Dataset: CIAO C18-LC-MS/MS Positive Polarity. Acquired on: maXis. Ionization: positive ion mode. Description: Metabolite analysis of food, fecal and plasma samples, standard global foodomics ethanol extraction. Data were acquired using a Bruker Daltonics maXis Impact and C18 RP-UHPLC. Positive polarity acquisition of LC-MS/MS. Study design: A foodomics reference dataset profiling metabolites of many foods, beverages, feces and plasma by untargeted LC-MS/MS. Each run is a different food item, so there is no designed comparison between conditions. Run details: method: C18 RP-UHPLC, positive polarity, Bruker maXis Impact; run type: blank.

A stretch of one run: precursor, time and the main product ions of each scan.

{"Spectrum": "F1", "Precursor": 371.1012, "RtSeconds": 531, "peaks": [[73.047,36.2],[149.045,13.4],[266.999,100.0],[267.999,20.8],[268.990,17.7],[281.051,33.3],[285.010,65.0],[286.009,19.3],[287.007,13.6],[299.063,19.5]]}

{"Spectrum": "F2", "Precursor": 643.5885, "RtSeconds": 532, "peaks": [[121.014,100.0],[123.041,23.8],[137.008,72.5],[153.004,38.4],[329.156,23.7],[341.159,19.4],[373.297,34.0],[391.305,48.8],[392.309,24.5],[643.588,35.9]]}

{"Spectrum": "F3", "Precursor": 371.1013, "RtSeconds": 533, "peaks": [[73.048,37.2],[250.968,11.9],[265.019,15.3],[266.999,100.0],[267.999,27.8],[268.984,19.2],[281.052,32.6],[285.011,72.0],[286.010,16.0],[299.062,27.5]]}

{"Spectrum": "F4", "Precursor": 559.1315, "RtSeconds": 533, "peaks": [[123.041,20.1],[123.080,9.3],[137.058,10.3],[181.085,17.4],[195.099,9.7],[197.080,10.0],[209.079,12.1],[255.120,12.7],[557.416,11.5],[559.132,100.0]]}

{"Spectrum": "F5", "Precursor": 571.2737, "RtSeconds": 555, "peaks": [[123.041,100.0],[137.058,40.7],[181.083,68.5],[197.078,39.3],[209.078,45.6],[223.094,40.1],[237.111,54.1],[255.121,36.2],[267.121,38.6],[329.156,50.9]]}

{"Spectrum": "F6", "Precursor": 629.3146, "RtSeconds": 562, "peaks": [[121.014,82.7],[123.042,100.0],[137.057,57.7],[181.084,80.5],[195.100,53.7],[197.079,78.9],[209.079,68.5],[255.121,76.6],[329.157,95.3],[341.157,69.9]]}

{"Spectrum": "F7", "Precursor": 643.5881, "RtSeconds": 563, "peaks": [[121.014,100.0],[123.041,25.8],[137.009,66.2],[153.004,27.4],[209.080,25.0],[329.157,37.8],[341.157,20.7],[373.297,29.2],[391.307,62.8],[643.590,31.6]]}

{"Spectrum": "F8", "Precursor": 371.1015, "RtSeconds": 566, "peaks": [[73.047,30.8],[149.044,16.0],[265.019,15.5],[266.999,100.0],[268.000,23.2],[268.985,19.8],[281.053,31.1],[285.009,69.5],[286.011,16.3],[299.061,25.3]]}

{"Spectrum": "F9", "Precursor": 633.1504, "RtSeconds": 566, "peaks": [[123.042,6.9],[137.058,5.2],[181.083,5.7],[223.064,6.7],[255.120,5.1],[329.157,12.0],[355.072,6.4],[356.069,6.1],[357.068,12.9],[633.150,100.0]]}

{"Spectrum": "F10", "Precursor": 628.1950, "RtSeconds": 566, "peaks": [[121.014,25.6],[223.063,56.2],[266.999,29.7],[281.051,37.7],[285.010,25.7],[299.062,26.4],[355.070,100.0],[356.071,37.0],[357.068,19.7],[371.102,17.6]]}

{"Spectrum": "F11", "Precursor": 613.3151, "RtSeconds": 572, "peaks": [[123.042,100.0],[123.080,39.2],[137.057,55.1],[181.084,70.8],[197.079,41.7],[209.079,48.2],[237.110,52.0],[329.157,54.3],[355.072,97.6],[356.071,44.7]]}

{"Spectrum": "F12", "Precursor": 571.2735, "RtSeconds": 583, "peaks": [[123.042,100.0],[123.081,55.0],[137.057,39.9],[181.083,67.9],[195.097,43.4],[197.078,60.0],[255.120,45.3],[311.147,38.8],[313.161,45.8],[329.157,72.0]]}

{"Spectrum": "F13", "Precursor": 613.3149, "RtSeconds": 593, "peaks": [[123.042,100.0],[123.081,48.2],[181.083,55.5],[195.100,54.0],[197.078,44.6],[209.078,55.3],[251.125,45.0],[295.152,44.7],[311.147,45.0],[329.158,66.6]]}

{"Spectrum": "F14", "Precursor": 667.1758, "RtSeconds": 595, "peaks": [[147.066,29.9],[221.085,34.0],[266.999,23.9],[341.018,100.0],[342.019,31.4],[343.016,22.5],[355.071,38.9],[359.028,70.8],[360.030,25.2],[429.089,29.2]]}

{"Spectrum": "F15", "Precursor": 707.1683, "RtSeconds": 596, "peaks": [[123.042,8.2],[123.080,5.4],[197.079,5.7],[223.093,4.7],[255.121,6.8],[329.157,6.3],[355.069,6.6],[356.070,6.7],[357.068,7.2],[707.168,100.0]]}

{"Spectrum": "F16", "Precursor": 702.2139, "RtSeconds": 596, "peaks": [[123.042,19.2],[223.064,37.4],[281.051,27.3],[299.063,24.8],[341.019,32.9],[355.070,100.0],[356.071,31.0],[359.030,23.4],[371.100,23.7],[429.089,23.7]]}

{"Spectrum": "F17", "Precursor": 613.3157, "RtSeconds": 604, "peaks": [[97.065,44.9],[123.042,100.0],[137.058,66.6],[181.083,59.1],[195.099,46.1],[197.078,50.4],[255.120,61.7],[295.151,67.1],[329.158,78.9],[341.158,57.1]]}

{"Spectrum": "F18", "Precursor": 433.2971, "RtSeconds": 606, "peaks": [[123.080,16.2],[164.986,47.1],[179.001,100.0],[180.002,18.8],[180.979,27.5],[194.996,52.6],[195.994,10.7],[197.011,16.4],[249.078,11.8],[433.296,24.4]]}

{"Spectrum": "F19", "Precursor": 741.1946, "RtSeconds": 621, "peaks": [[147.066,43.6],[149.045,30.3],[221.085,32.8],[281.051,100.0],[282.052,24.8],[299.062,68.9],[341.018,43.0],[355.070,22.0],[359.029,36.9],[415.037,30.5]]}

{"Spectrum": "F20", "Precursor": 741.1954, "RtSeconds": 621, "peaks": [[147.066,45.4],[149.045,37.0],[221.084,40.2],[281.051,100.0],[282.052,25.3],[299.062,75.6],[341.018,54.3],[355.069,27.5],[359.029,39.8],[415.037,41.0]]}

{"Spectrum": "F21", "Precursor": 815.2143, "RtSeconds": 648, "peaks": [[147.066,17.4],[221.084,39.5],[239.095,19.7],[266.998,18.7],[281.052,43.1],[299.061,36.9],[355.070,100.0],[356.071,36.0],[357.068,19.9],[415.036,17.4]]}

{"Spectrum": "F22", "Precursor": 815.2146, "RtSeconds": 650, "peaks": [[147.066,17.4],[221.085,35.0],[239.094,22.1],[281.050,42.1],[299.062,28.1],[341.017,18.3],[355.070,100.0],[356.071,30.7],[357.068,17.3],[415.039,16.9]]}

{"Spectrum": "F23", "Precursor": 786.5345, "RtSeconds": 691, "peaks": [[124.087,100.0],[125.091,6.4],[495.267,34.3],[496.268,10.0],[551.329,41.7],[552.333,18.8],[607.393,40.1],[608.395,19.6],[663.454,35.5],[664.457,18.2]]}

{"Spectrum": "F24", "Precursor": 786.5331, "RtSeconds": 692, "peaks": [[124.087,100.0],[125.090,6.6],[495.266,32.9],[496.269,11.1],[551.329,49.5],[552.333,15.3],[607.392,49.2],[608.395,20.3],[663.453,40.6],[664.458,20.0]]}

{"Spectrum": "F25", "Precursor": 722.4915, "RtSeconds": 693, "peaks": [[439.204,14.4],[495.267,87.2],[496.270,25.0],[551.329,100.0],[552.332,34.3],[607.391,87.6],[608.394,38.6],[663.454,60.3],[664.458,28.5],[685.437,19.0]]}

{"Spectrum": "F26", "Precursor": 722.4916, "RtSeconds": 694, "peaks": [[439.204,20.5],[495.267,98.2],[496.269,35.1],[551.329,100.0],[552.332,38.8],[607.391,85.6],[608.395,36.9],[663.454,54.8],[664.458,26.4],[685.438,17.4]]}

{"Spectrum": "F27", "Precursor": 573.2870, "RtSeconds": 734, "peaks": [[123.042,76.3],[137.059,32.2],[181.083,29.6],[195.098,25.9],[197.078,35.3],[209.080,26.6],[223.094,22.5],[255.120,37.3],[295.152,22.4],[329.157,100.0]]}

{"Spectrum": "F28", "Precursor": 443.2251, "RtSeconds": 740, "peaks": [[123.041,100.0],[137.058,38.5],[181.083,76.8],[197.079,74.5],[209.077,38.8],[237.112,55.1],[237.145,42.4],[251.125,37.4],[255.120,89.3],[443.225,35.3]]}

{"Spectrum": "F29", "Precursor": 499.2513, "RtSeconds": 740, "peaks": [[123.042,100.0],[137.057,43.1],[181.084,55.4],[193.082,35.4],[195.100,50.5],[197.078,45.3],[235.131,33.4],[237.110,41.2],[255.120,62.7],[295.152,39.3]]}

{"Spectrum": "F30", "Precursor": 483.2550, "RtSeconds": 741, "peaks": [[121.062,33.2],[123.041,100.0],[124.086,49.6],[179.067,56.5],[181.083,59.0],[195.098,33.7],[235.132,43.4],[237.109,63.2],[255.121,32.9],[483.256,43.3]]}
